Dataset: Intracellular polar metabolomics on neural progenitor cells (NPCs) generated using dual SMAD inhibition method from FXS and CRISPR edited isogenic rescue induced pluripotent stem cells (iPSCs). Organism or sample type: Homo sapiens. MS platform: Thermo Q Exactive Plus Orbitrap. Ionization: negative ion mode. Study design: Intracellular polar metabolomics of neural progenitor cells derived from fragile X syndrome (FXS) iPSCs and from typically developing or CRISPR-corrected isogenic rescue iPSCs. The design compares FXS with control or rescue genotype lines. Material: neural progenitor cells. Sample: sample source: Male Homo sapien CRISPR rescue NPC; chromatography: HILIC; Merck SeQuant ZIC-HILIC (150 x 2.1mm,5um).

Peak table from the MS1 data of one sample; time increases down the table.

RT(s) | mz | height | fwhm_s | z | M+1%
26 | 111.044 | 1.0e5 | 54 | - | -
26 | 114.027 | 8.9e4 | 19 | - | -
28 | 134.041 | 3.4e5 | 7 | - | -
28 | 107.037 | 2.6e5 | 7 | - | -
28 | 151.062 | 1.9e5 | 27 | - | -
28 | 182.046 | 1.8e5 | 24 | - | -
28 | 177.041 | 1.8e5 | 16 | - | -
28 | 155.035 | 1.6e5 | 11 | - | -
28 | 115.014 | 1.3e5 | 7 | - | -
28 | 79.029 | 1.1e5 | 7 | - | -
28 | 190.062 | 1.1e5 | 6 | - | -
28 | 217.073 | 1.1e5 | 9 | - | -
28 | 149.082 | 9.8e4 | 6 | - | -
28 | 149.054 | 9.4e4 | 7 | - | -
28 | 121.003 | 9.1e4 | 50 | - | -
28 | 122.043 | 8.6e4 | 20 | - | -
28 | 231.100 | 8.6e4 | 4 | - | -
28 | 133.991 | 8.4e4 | 11 | - | -
29 | 133.996 | 1.5e5 | 61 | - | -
29 | 134.061 | 1.5e5 | 7 | - | -
29 | 100.003 | 1.2e5 | 20 | - | -
29 | 100.998 | 1.2e5 | 7 | - | -
31 | 134.055 | 1.3e5 | 11 | - | -
31 | 146.045 | 9.7e4 | 10 | - | -
31 | 148.039 | 8.5e4 | 14 | - | -
31 | 164.065 | 8.5e4 | 6 | - | -
32 | 82.945 | 8.3e4 | 6 | - | -
34 | 218.068 | 1.6e5 | 37 | - | -
34 | 180.077 | 1.3e5 | 27 | - | -
34 | 212.057 | 1.2e5 | 14 | - | -
34 | 172.051 | 1.2e5 | 16 | - | -
34 | 197.083 | 1.2e5 | 17 | - | -
34 | 187.081 | 1.2e5 | 14 | - | -
34 | 121.059 | 1.2e5 | 16 | - | -
34 | 217.073 | 1.1e5 | 26 | - | -
34 | 144.019 | 1.1e5 | 7 | - | -
34 | 122.054 | 1.0e5 | 20 | - | -
34 | 216.052 | 9.1e4 | 13 | - | -
35 | 193.061 | 1.3e5 | 16 | - | -
38 | 134.052 | 3.9e5 | 7 | - | -
38 | 146.024 | 1.2e5 | 87 | - | -
38 | 154.983 | 1.0e5 | 30 | - | -
38 | 119.043 | 9.0e4 | 9 | - | -
39 | 158.035 | 1.8e5 | 46 | - | -
39 | 199.073 | 1.3e5 | 30 | - | -
39 | 100.998 | 1.2e5 | 7 | - | -
39 | 213.078 | 1.2e5 | 41 | - | -
39 | 107.060 | 1.0e5 | 31 | - | -
39 | 170.046 | 9.8e4 | 11 | - | -
39 | 92.032 | 9.2e4 | 17 | - | -
39 | 157.013 | 8.4e4 | 20 | - | -
41 | 134.096 | 1.4e5 | 21 | - | -
41 | 207.066 | 1.1e5 | 40 | - | -
41 | 149.054 | 8.8e4 | 10 | - | -
42 | 104.024 | 1.3e5 | 10 | - | -
42 | 156.943 | 9.0e4 | 9 | - | -
42 | 79.029 | 8.9e4 | 10 | - | -
42 | 140.071 | 8.6e4 | 19 | - | -
44 | 134.052 | 3.5e5 | 13 | - | -
44 | 118.021 | 1.4e5 | 19 | - | -
45 | 90.026 | 1.1e5 | 44 | - | -
45 | 208.061 | 1.0e5 | 9 | - | -
45 | 82.065 | 9.9e4 | 21 | - | -
45 | 185.111 | 9.6e4 | 14 | - | -
45 | 137.046 | 9.4e4 | 10 | - | -
46 | 134.051 | 3.8e5 | 26 | - | -
46 | 132.041 | 1.6e5 | 36 | - | -
46 | 94.992 | 1.3e5 | 61 | - | -
46 | 136.990 | 1.2e5 | 26 | - | -
46 | 177.066 | 8.5e4 | 17 | - | -
46 | 193.050 | 8.3e4 | 6 | - | -
48 | 134.042 | 3.1e5 | 6 | - | -
48 | 121.028 | 2.2e5 | 111 | - | -
48 | 132.037 | 1.2e5 | 44 | - | -
48 | 212.057 | 1.1e5 | 11 | - | -
48 | 100.984 | 1.1e5 | 66 | - | -
48 | 148.039 | 8.4e4 | 9 | - | -
48 | 164.071 | 8.3e4 | 6 | - | -
49 | 134.041 | 3.7e5 | 19 | - | -
51 | 146.045 | 1.0e5 | 27 | - | -
51 | 116.070 | 9.0e4 | 23 | - | -
52 | 84.027 | 1.7e5 | 9 | - | -
52 | 100.003 | 1.5e5 | 27 | - | -
52 | 132.041 | 1.4e5 | 10 | - | -
52 | 156.943 | 1.3e5 | 7 | - | -
52 | 73.016 | 9.9e4 | 6 | - | -
52 | 79.029 | 9.5e4 | 6 | - | -
52 | 201.089 | 9.0e4 | 6 | - | -
52 | 163.050 | 8.8e4 | 21 | - | -
54 | 114.027 | 9.1e4 | 16 | - | -
55 | 148.039 | 8.6e4 | 7 | - | -
56 | 134.053 | 2.1e5 | 17 | - | -
56 | 164.034 | 1.2e5 | 14 | - | -
56 | 153.055 | 9.5e4 | 20 | - | -
58 | 133.045 | 1.0e5 | 27 | - | -
58 | 82.065 | 8.6e4 | 11 | - | -
58 | 157.013 | 8.6e4 | 7 | - | -
59 | 99.924 | 9.3e4 | 39 | - | -
59 | 193.061 | 8.9e4 | 31 | - | -
61 | 134.041 | 3.5e5 | 7 | - | -
61 | 170.046 | 1.2e5 | 16 | - | -
61 | 204.052 | 8.8e4 | 16 | - | -
61 | 220.101 | 8.4e4 | 9 | - | -
62 | 108.019 | 6.8e5 | 11 | - | -
62 | 76.003 | 3.9e5 | 9 | - | -
62 | 94.003 | 3.1e5 | 7 | - | -
62 | 146.054 | 2.5e5 | 9 | - | -
62 | 132.019 | 2.2e5 | 14 | - | -
62 | 191.093 | 2.1e5 | 69 | - | -
62 | 100.998 | 1.9e5 | 6 | - | -
62 | 94.040 | 1.8e5 | 6 | - | -
62 | 79.029 | 1.8e5 | 6 | - | -
62 | 177.041 | 1.8e5 | 33 | - | -
62 | 142.040 | 1.8e5 | 53 | - | -
62 | 199.073 | 1.7e5 | 21 | - | -
62 | 203.057 | 1.7e5 | 17 | - | -
62 | 98.035 | 1.7e5 | 16 | - | -
62 | 97.003 | 1.6e5 | 10 | - | -
62 | 151.061 | 1.6e5 | 9 | - | -
62 | 122.071 | 1.6e5 | 31 | - | -
62 | 104.024 | 1.6e5 | 9 | - | -
62 | 155.035 | 1.5e5 | 34 | - | -
62 | 140.045 | 1.5e5 | 29 | - | -
62 | 115.014 | 1.5e5 | 17 | - | -
62 | 117.045 | 1.4e5 | 23 | - | -
62 | 165.041 | 1.4e5 | 37 | - | -
62 | 125.071 | 1.3e5 | 6 | - | -
62 | 172.070 | 1.3e5 | 14 | - | -
62 | 201.089 | 1.3e5 | 6 | - | -
62 | 108.032 | 1.3e5 | 29 | - | -
62 | 187.073 | 1.2e5 | 7 | - | -
62 | 219.088 | 1.2e5 | 6 | - | -
62 | 182.046 | 1.2e5 | 11 | - | -
62 | 76.987 | 1.1e5 | 6 | - | -
62 | 137.046 | 1.1e5 | 9 | - | -
62 | 178.073 | 1.1e5 | 10 | - | -
62 | 123.030 | 1.1e5 | 7 | - | -
62 | 132.029 | 1.1e5 | 10 | - | -
62 | 155.045 | 1.1e5 | 43 | - | -
62 | 115.029 | 1.1e5 | 6 | - | -
62 | 217.073 | 1.1e5 | 9 | - | -
62 | 149.082 | 1.0e5 | 9 | - | -
62 | 158.054 | 1.0e5 | 16 | - | -
62 | 144.019 | 1.0e5 | 7 | - | -
62 | 190.061 | 9.9e4 | 19 | - | -
62 | 154.061 | 9.6e4 | 6 | - | -
62 | 167.045 | 8.7e4 | 33 | - | -
64 | 157.013 | 8.8e4 | 6 | - | -
65 | 183.077 | 9.0e4 | 40 | - | -
66 | 150.041 | 2.0e5 | 329 | - | -
66 | 136.990 | 1.2e5 | 41 | - | -
68 | 134.051 | 3.7e5 | 26 | - | -
68 | 155.082 | 8.8e4 | 14 | - | -
68 | 127.002 | 8.4e4 | 24 | - | -
69 | 132.041 | 1.6e5 | 19 | - | -
69 | 156.066 | 1.0e5 | 44 | - | -
71 | 134.096 | 1.5e5 | 78 | - | -
71 | 156.943 | 1.2e5 | 47 | - | -
71 | 116.070 | 1.1e5 | 24 | - | -
72 | 115.014 | 1.0e5 | 7 | - | -
74 | 108.032 | 1.0e5 | 9 | - | -
74 | 123.066 | 9.9e4 | 7 | - | -
74 | 165.018 | 9.9e4 | 10 | - | -
74 | 137.046 | 9.5e4 | 16 | - | -
75 | 87.007 | 7.2e5 | 26 | - | -
75 | 118.021 | 1.1e5 | 20 | - | -
75 | 139.974 | 1.1e5 | 13 | - | -
75 | 163.050 | 9.8e4 | 27 | - | -
75 | 171.102 | 8.9e4 | 11 | - | -
76 | 115.050 | 1.6e5 | 39 | - | -
76 | 133.996 | 1.3e5 | 16 | - | -
76 | 104.024 | 1.2e5 | 10 | - | -
76 | 134.062 | 1.2e5 | 10 | - | -
76 | 94.040 | 9.5e4 | 19 | - | -
78 | 207.077 | 1.2e5 | 59 | - | -
78 | 170.046 | 1.0e5 | 33 | - | -
79 | 199.073 | 1.5e5 | 13 | - | -
79 | 172.070 | 1.5e5 | 11 | - | -
79 | 177.066 | 1.4e5 | 19 | - | -
79 | 217.073 | 1.1e5 | 10 | - | -
79 | 90.026 | 1.0e5 | 37 | - | -
79 | 204.052 | 9.1e4 | 30 | - | -
79 | 192.077 | 8.7e4 | 9 | - | -
81 | 182.046 | 1.2e5 | 13 | - | -
81 | 172.051 | 1.2e5 | 16 | - | -
81 | 122.071 | 1.1e5 | 17 | - | -
81 | 121.003 | 1.0e5 | 10 | - | -
81 | 212.057 | 9.5e4 | 11 | - | -
81 | 215.093 | 9.4e4 | 7 | - | -
81 | 115.014 | 9.3e4 | 6 | - | -
81 | 189.089 | 8.6e4 | 6 | - | -
81 | 158.054 | 8.5e4 | 9 | - | -
82 | 185.111 | 1.0e5 | 47 | - | -
84 | 76.003 | 3.1e5 | 6 | - | -
84 | 97.003 | 1.4e5 | 17 | - | -
84 | 123.066 | 1.2e5 | 6 | - | -
85 | 178.072 | 8.9e4 | 16 | - | -
85 | 79.029 | 8.3e4 | 7 | - | -
86 | 139.006 | 1.6e5 | 20 | - | -
86 | 170.081 | 1.1e5 | 20 | - | -
86 | 154.983 | 9.1e4 | 23 | - | -
86 | 181.061 | 8.7e4 | 26 | - | -
86 | 82.065 | 8.4e4 | 11 | - | -
88 | 188.038 | 9.1e4 | 13 | - | -
88 | 168.049 | 8.7e4 | 24 | - | -
89 | 220.101 | 8.3e4 | 9 | - | -
92 | 136.014 | 1.0e5 | 19 | - | -
92 | 169.061 | 8.9e4 | 13 | - | -
94 | 157.013 | 9.0e4 | 19 | - | -
96 | 134.041 | 3.8e5 | 13 | - | -
96 | 76.003 | 2.9e5 | 10 | - | -
96 | 132.041 | 1.4e5 | 24 | - | -
96 | 93.016 | 1.4e5 | 19 | - | -
96 | 115.050 | 1.3e5 | 16 | - | -
96 | 151.062 | 1.2e5 | 13 | - | -
96 | 179.034 | 1.1e5 | 53 | - | -
96 | 104.024 | 1.1e5 | 6 | - | -
96 | 84.027 | 1.1e5 | 13 | - | -
96 | 155.045 | 9.8e4 | 9 | - | -
96 | 180.077 | 9.7e4 | 17 | - | -
96 | 94.040 | 9.0e4 | 11 | - | -
96 | 74.989 | 8.4e4 | 23 | - | -
98 | 134.051 | 4.1e5 | 21 | - | -
98 | 210.931 | 1.1e5 | 29 | - | -
98 | 193.061 | 9.1e4 | 13 | - | -
98 | 215.093 | 8.7e4 | 7 | - | -
98 | 133.045 | 8.6e4 | 47 | - | -
99 | 178.050 | 1.0e5 | 49 | - | -
99 | 172.070 | 8.8e4 | 7 | - | -
99 | 100.984 | 8.7e4 | 9 | - | -
101 | 107.037 | 2.0e5 | 9 | - | -
101 | 188.093 | 1.2e5 | 17 | - | -
101 | 217.073 | 1.2e5 | 10 | - | -
101 | 182.046 | 1.1e5 | 11 | - | -
101 | 175.080 | 1.0e5 | 24 | - | -
101 | 218.068 | 9.7e4 | 10 | - | -
101 | 115.029 | 9.1e4 | 11 | - | -
101 | 212.057 | 8.8e4 | 21 | - | -
101 | 158.054 | 8.7e4 | 6 | - | -
102 | 134.051 | 4.1e5 | 29 | - | -
102 | 133.996 | 1.3e5 | 23 | - | -
102 | 134.061 | 1.1e5 | 7 | - | -
102 | 164.034 | 1.0e5 | 34 | - | -
104 | 132.037 | 1.3e5 | 24 | - | -
105 | 797.535 | 4.8e5 | 9 | 1 | 48
105 | 771.520 | 4.1e5 | 7 | 1 | 45
105 | 134.041 | 3.7e5 | 10 | - | -
105 | 799.550 | 3.7e5 | 7 | 1 | 38
105 | 795.519 | 3.5e5 | 7 | 1 | 62
105 | 821.535 | 2.1e5 | 7 | - | -
105 | 823.550 | 2.0e5 | 7 | - | -
105 | 769.503 | 1.8e5 | 6 | - | -
105 | 140.071 | 8.6e4 | 13 | - | -
106 | 747.519 | 6.3e5 | 9 | - | -
106 | 745.504 | 2.7e5 | 9 | 1 | 60
108 | 838.562 | 6.5e5 | 10 | 1 | 56
108 | 808.515 | 3.3e5 | 7 | 1 | 54
108 | 836.546 | 2.9e5 | 7 | 1 | 71
108 | 784.515 | 2.8e5 | 9 | - | -
108 | 862.556 | 1.4e5 | 7 | - | -
108 | 188.038 | 1.3e5 | 7 | - | -
108 | 417.769 | 1.1e5 | 6 | 2 | 48
108 | 154.983 | 1.0e5 | 9 | - | -
108 | 451.452 | 1.4e5 | 11 | - | -
108 | 507.369 | 1.3e5 | 7 | 1 | 25
108 | 419.784 | 1.1e5 | 6 | - | -
109 | 887.565 | 8.1e5 | 10 | 1 | 48
109 | 812.546 | 6.7e5 | 9 | 1 | 49
109 | 760.515 | 6.5e5 | 10 | 1 | 41
109 | 758.499 | 5.6e5 | 9 | 1 | 38
109 | 748.527 | 4.6e5 | 14 | 1 | 38
109 | 840.575 | 3.6e5 | 9 | 1 | 38
109 | 489.278 | 2.1e5 | 9 | 1 | 29
109 | 279.164 | 2.0e5 | 6 | - | -
109 | 367.358 | 1.9e5 | 9 | 1 | 31
109 | 409.405 | 1.8e5 | 9 | 1 | 34
109 | 859.534 | 1.7e5 | 7 | - | -
109 | 834.528 | 1.4e5 | 6 | - | -
109 | 369.301 | 1.3e5 | 9 | - | -
109 | 403.753 | 1.2e5 | 9 | - | -
109 | 381.374 | 9.7e4 | 9 | - | -
110 | 392.761 | 4.4e5 | 7 | 2 | 56
110 | 309.174 | 3.0e5 | 9 | 1 | 14
110 | 393.769 | 2.8e5 | 7 | 2 | 47
110 | 404.761 | 2.7e5 | 7 | 2 | 45
110 | 405.769 | 2.1e5 | 7 | 2 | 34
110 | 418.777 | 2.1e5 | 7 | 2 | 64
110 | 353.200 | 1.9e5 | 10 | - | -
110 | 378.745 | 1.6e5 | 7 | - | -
110 | 379.753 | 1.5e5 | 9 | 2 | 66
110 | 493.499 | 1.3e5 | 9 | 1 | 31
110 | 353.215 | 1.1e5 | 10 | - | -
110 | 479.374 | 1.1e5 | 7 | - | -
110 | 524.277 | 1.1e5 | 10 | - | -
110 | 395.389 | 9.7e4 | 10 | - | -
110 | 425.400 | 8.7e4 | 6 | - | -
111 | 764.525 | 7.6e5 | 13 | 1 | 62
111 | 722.514 | 3.1e5 | 18 | 1 | 39
111 | 697.291 | 2.9e5 | 10 | 1 | 36
111 | 239.060 | 2.2e5 | 14 | - | -
111 | 370.278 | 2.0e5 | 7 | 1 | 38
111 | 861.551 | 1.8e5 | 7 | - | -
111 | 333.171 | 1.6e5 | 10 | - | -
111 | 223.028 | 1.6e5 | 14 | - | -
111 | 833.520 | 1.5e5 | 6 | - | -
111 | 323.169 | 1.3e5 | 7 | - | -
111 | 317.139 | 9.0e4 | 7 | - | -
111 | 291.200 | 4.6e5 | 7 | 1 | 14
111 | 277.185 | 4.2e5 | 7 | - | -
111 | 277.145 | 2.5e5 | 8 | - | -
111 | 368.263 | 2.0e5 | 10 | - | -
111 | 596.335 | 2.0e5 | 8 | 1 | 43
111 | 314.247 | 1.9e5 | 7 | - | -
111 | 298.247 | 1.6e5 | 11 | - | -
111 | 309.153 | 1.5e5 | 9 | - | -
111 | 564.345 | 1.5e5 | 10 | 1 | 38
111 | 313.238 | 1.4e5 | 14 | - | -
111 | 323.296 | 9.9e4 | 10 | - | -
111 | 295.137 | 9.2e4 | 9 | - | -
111 | 313.079 | 9.2e4 | 11 | - | -
111 | 314.168 | 8.5e4 | 9 | - | -
112 | 742.540 | 6.6e5 | 18 | 1 | 54
112 | 173.082 | 6.2e5 | 7 | - | -
112 | 766.541 | 6.2e5 | 14 | 1 | 44
112 | 321.220 | 4.3e5 | 9 | 1 | 19
112 | 165.040 | 3.4e5 | 26 | - | -
112 | 750.545 | 2.8e5 | 20 | 1 | 52
112 | 342.247 | 2.5e5 | 9 | 1 | 29
112 | 740.524 | 2.1e5 | 14 | - | -
112 | 752.560 | 1.9e5 | 28 | - | -
112 | 176.046 | 1.8e5 | 7 | - | -
112 | 305.216 | 1.8e5 | 10 | - | -
112 | 185.111 | 1.1e5 | 7 | - | -
112 | 391.753 | 1.0e5 | 7 | 2 | 74
112 | 536.505 | 4.9e5 | 8 | 1 | 37
112 | 269.248 | 4.8e5 | 9 | 1 | 20
112 | 388.156 | 2.6e5 | 9 | 1 | 35
112 | 580.339 | 2.1e5 | 11 | 1 | 48
112 | 305.249 | 1.8e5 | 11 | - | -
112 | 325.311 | 1.7e5 | 10 | - | -
112 | 297.280 | 1.2e5 | 11 | - | -
112 | 339.327 | 1.2e5 | 10 | - | -
112 | 307.264 | 1.1e5 | 10 | - | -
112 | 509.288 | 1.1e5 | 10 | - | -
112 | 309.280 | 1.0e5 | 9 | - | -
112 | 333.280 | 9.9e4 | 11 | - | -
112 | 312.291 | 9.7e4 | 11 | - | -
112 | 522.330 | 9.3e4 | 11 | - | -
112 | 535.521 | 9.2e4 | 11 | 1 | 55
113 | 172.062 | 9.1e5 | 6 | - | -
113 | 110.035 | 8.5e5 | 6 | - | -
113 | 149.046 | 8.4e5 | 6 | - | -
113 | 177.077 | 8.1e5 | 6 | - | -
113 | 146.071 | 7.9e5 | 6 | - | -
113 | 202.073 | 7.3e5 | 6 | - | -
113 | 187.062 | 7.3e5 | 6 | - | -
113 | 95.024 | 6.7e5 | 6 | - | -
113 | 297.244 | 6.6e5 | 10 | - | -
113 | 138.066 | 6.6e5 | 6 | - | -
113 | 190.073 | 6.5e5 | 6 | - | -
113 | 213.089 | 6.4e5 | 7 | - | -
113 | 447.134 | 6.4e5 | 9 | 1 | 22
113 | 146.035 | 6.4e5 | 6 | - | -
113 | 210.078 | 6.4e5 | 7 | - | -
113 | 173.046 | 6.2e5 | 7 | - | -
113 | 116.024 | 6.2e5 | 6 | - | -
113 | 160.051 | 6.2e5 | 7 | - | -
113 | 96.055 | 5.6e5 | 6 | - | -
113 | 200.093 | 5.4e5 | 6 | - | -
113 | 225.089 | 5.2e5 | 5 | - | -
113 | 119.060 | 5.1e5 | 6 | - | -
113 | 164.046 | 5.1e5 | 6 | - | -
113 | 185.082 | 4.8e5 | 6 | - | -
113 | 119.024 | 4.7e5 | 6 | - | -
113 | 108.055 | 4.7e5 | 7 | - | -
113 | 165.077 | 4.6e5 | 6 | - | -
113 | 150.030 | 4.6e5 | 7 | - | -
113 | 133.059 | 4.6e5 | 6 | - | -
113 | 134.071 | 4.5e5 | 7 | - | -
113 | 132.019 | 4.5e5 | 4 | - | -
113 | 123.019 | 4.4e5 | 6 | - | -
113 | 248.080 | 4.3e5 | 13 | - | -
113 | 166.061 | 4.1e5 | 6 | - | -
113 | 120.019 | 4.1e5 | 6 | - | -
113 | 89.013 | 4.1e5 | 6 | - | -
113 | 212.094 | 4.0e5 | 13 | - | -
113 | 203.093 | 4.0e5 | 6 | - | -
113 | 158.071 | 3.9e5 | 6 | - | -
113 | 156.056 | 3.8e5 | 6 | - | -
113 | 152.046 | 3.8e5 | 6 | - | -
113 | 162.077 | 3.5e5 | 6 | - | -
113 | 714.509 | 3.5e5 | 14 | 1 | 50
113 | 107.037 | 3.4e5 | 6 | - | -
113 | 286.215 | 3.3e5 | 4 | - | -
113 | 178.061 | 3.0e5 | 4 | - | -
113 | 135.019 | 2.8e5 | 7 | - | -
113 | 149.035 | 2.7e5 | 6 | - | -
113 | 148.062 | 2.7e5 | 7 | - | -
113 | 147.030 | 2.6e5 | 7 | - | -
113 | 249.150 | 2.6e5 | 14 | 1 | 18
